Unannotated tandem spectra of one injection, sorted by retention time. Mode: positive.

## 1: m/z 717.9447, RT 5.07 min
412.284(98)
430.293(63)
431.300(62)
449.308(27)
466.315(47)
485.785(37)
488.300(100)
489.296(28)
504.264(55)
522.280(30)

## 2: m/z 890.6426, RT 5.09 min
185.122(13)
488.211(14)
488.296(100)
488.376(21)
489.302(18)
489.393(13)
504.270(18)
511.302(15)
512.147(13)
630.259(14)

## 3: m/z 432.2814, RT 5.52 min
124.086(42)
134.022(38)
145.102(46)
161.133(38)
178.050(38)
188.068(38)
204.123(38)
313.170(38)
349.283(36)
432.276(100)

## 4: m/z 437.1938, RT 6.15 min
112.090(7)
135.080(9)
157.064(6)
164.923(6)
177.091(8)
239.179(7)
292.011(6)
297.005(6)
391.144(6)
437.194(100)

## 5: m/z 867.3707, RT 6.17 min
372.929(7)
437.190(11)
438.190(9)
453.168(100)
453.227(9)
453.857(8)
454.172(17)
455.165(24)
456.175(9)
603.541(6)

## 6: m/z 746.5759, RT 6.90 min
184.072(100)
221.130(18)
293.208(16)
427.164(18)
447.212(17)
603.408(15)
603.530(29)
604.543(17)
605.549(35)
606.557(29)

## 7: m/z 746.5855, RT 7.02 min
149.129(12)
184.072(100)
191.037(14)
195.004(14)
428.253(15)
538.529(13)
603.534(14)
605.538(50)
606.561(22)
746.586(28)

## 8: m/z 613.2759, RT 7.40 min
291.230(12)
301.143(55)
302.147(32)
307.228(15)
333.232(14)
335.126(100)
335.219(38)
335.255(12)
336.128(27)
337.132(17)

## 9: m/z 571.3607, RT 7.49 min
133.087(15)
149.023(55)
205.084(60)
247.207(16)
293.176(22)
293.210(23)
294.165(15)
295.107(15)
301.141(100)
319.226(15)

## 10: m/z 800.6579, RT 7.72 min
85.051(5)
184.073(100)
185.079(7)
264.268(18)
602.583(10)
603.574(5)
620.596(7)
621.597(5)
661.605(6)
703.653(5)

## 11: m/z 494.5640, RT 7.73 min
95.087(11)
140.070(12)
163.082(10)
164.109(13)
184.079(11)
214.122(16)
347.253(10)
374.185(12)
405.202(12)
494.564(100)

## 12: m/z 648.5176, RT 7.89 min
184.067(18)
251.180(15)
277.181(14)
295.996(14)
304.265(44)
321.242(25)
347.252(18)
349.228(36)
350.270(100)
351.269(36)

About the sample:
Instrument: maXis
Run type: blank
Data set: WinCF pH Experiments
